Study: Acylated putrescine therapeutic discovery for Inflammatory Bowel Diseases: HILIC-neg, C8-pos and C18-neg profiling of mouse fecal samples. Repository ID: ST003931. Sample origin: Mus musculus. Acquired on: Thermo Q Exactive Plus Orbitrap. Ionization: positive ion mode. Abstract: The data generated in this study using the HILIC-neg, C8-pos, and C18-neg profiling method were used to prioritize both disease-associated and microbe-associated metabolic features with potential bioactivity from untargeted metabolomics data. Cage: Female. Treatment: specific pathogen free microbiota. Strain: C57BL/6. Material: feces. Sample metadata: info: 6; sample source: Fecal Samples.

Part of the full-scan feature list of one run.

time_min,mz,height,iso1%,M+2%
9.18,680.480,2.5e7,47,12
9.18,694.496,8.7e6,49,13
9.18,685.435,3.8e6,-,-
9.20,586.541,4.6e6,37,8
9.20,844.687,2.5e6,58,18
9.20,591.496,2.9e6,37,8
9.20,716.640,2.0e6,50,13
9.22,721.595,7.8e6,47,11
9.25,751.569,2.3e6,-,-
9.25,788.617,4.7e6,47,12
9.29,789.585,3.8e6,47,15
9.30,784.630,2.2e6,49,14
9.30,678.601,2.6e6,45,-
9.32,656.619,5.0e6,46,11
9.32,617.512,1.4e7,42,9
9.32,313.274,2.9e6,21,3
9.33,612.556,2.4e7,42,9
9.33,626.572,3.7e6,42,10
9.35,832.687,2.3e6,52,17
9.35,854.669,1.9e6,51,-
9.36,682.635,4.7e6,48,12
9.36,580.546,2.5e6,45,-
9.38,704.617,3.4e6,47,12
9.45,652.588,3.4e6,42,10
9.45,638.573,2.3e7,43,10
9.45,659.502,2.0e6,46,13
9.46,643.528,2.1e7,44,10
9.48,640.624,2.0e6,44,10
9.52,684.204,5.4e6,62,46
9.52,670.635,2.9e6,46,10
9.52,692.617,2.3e6,45,11
9.54,868.686,3.8e6,54,15
9.55,846.704,3.4e6,54,18
9.55,791.602,3.1e6,49,16
9.56,669.544,2.1e6,48,12
9.58,579.535,2.3e6,41,10
9.61,619.528,6.0e6,39,9
9.61,614.573,4.1e6,42,9
9.65,601.518,4.9e6,41,9
9.65,313.274,2.7e6,21,2
9.72,684.651,8.2e6,47,12
9.72,706.633,6.6e6,43,11
9.74,645.544,3.7e6,41,11
9.74,640.589,3.0e6,45,9
9.81,951.267,2.1e6,94,-
9.85,570.526,1.9e6,41,8
9.89,668.656,5.3e6,46,11
9.89,690.638,4.0e6,48,11
9.92,508.510,1.4e7,37,7
9.92,491.483,2.8e6,-,-
9.93,522.525,2.1e6,38,7
9.93,513.465,5.6e6,36,7
9.95,546.526,2.4e6,42,-
9.96,647.460,2.0e7,47,11
10.00,647.559,2.6e6,41,-
10.09,758.223,3.6e6,70,58
10.14,522.526,4.1e6,37,7
10.21,837.659,2.9e6,54,17
10.22,567.457,2.2e6,44,-
10.23,510.525,2.2e6,39,7
10.25,548.541,7.5e6,39,9
10.25,553.496,2.8e6,40,8
10.28,650.646,7.0e6,47,19
10.29,672.627,2.5e6,49,-
10.32,744.594,3.5e6,56,15
10.32,749.549,2.1e6,53,15
10.46,888.766,2.1e6,58,19
10.46,545.509,3.1e6,45,12
10.47,562.535,1.2e7,44,10
10.47,819.627,1.0e7,61,19
10.47,828.687,2.3e6,61,20
10.48,814.672,1.6e7,58,18
10.57,550.556,3.7e6,40,-
10.61,802.726,3.6e6,53,14
10.61,780.745,2.9e6,56,17
10.75,816.742,3.4e6,56,17
10.76,794.761,2.7e6,53,17
10.77,812.656,5.3e6,58,18
10.77,817.611,4.7e6,57,16
11.02,817.611,2.3e7,59,19
11.02,833.584,2.1e6,55,24
11.03,812.656,7.3e7,60,18
11.03,795.629,1.4e7,57,18
11.03,826.671,9.3e6,58,20
11.04,892.740,3.2e6,63,25
11.20,360.324,2.7e6,-,-
11.27,899.711,1.3e7,65,21
11.27,908.771,3.1e6,62,22
11.27,915.685,2.0e6,64,25
11.27,894.756,3.0e7,63,20
11.40,875.711,1.0e7,60,19
11.40,884.771,2.3e6,66,22
11.41,870.756,2.2e7,61,20
11.42,766.650,4.6e6,56,16
11.42,771.606,2.2e6,56,18
11.47,917.699,2.9e6,-,-
11.49,896.771,1.4e8,63,21
11.49,901.726,2.4e7,62,20
11.49,910.785,9.3e6,65,23
11.49,918.702,2.0e6,39,-
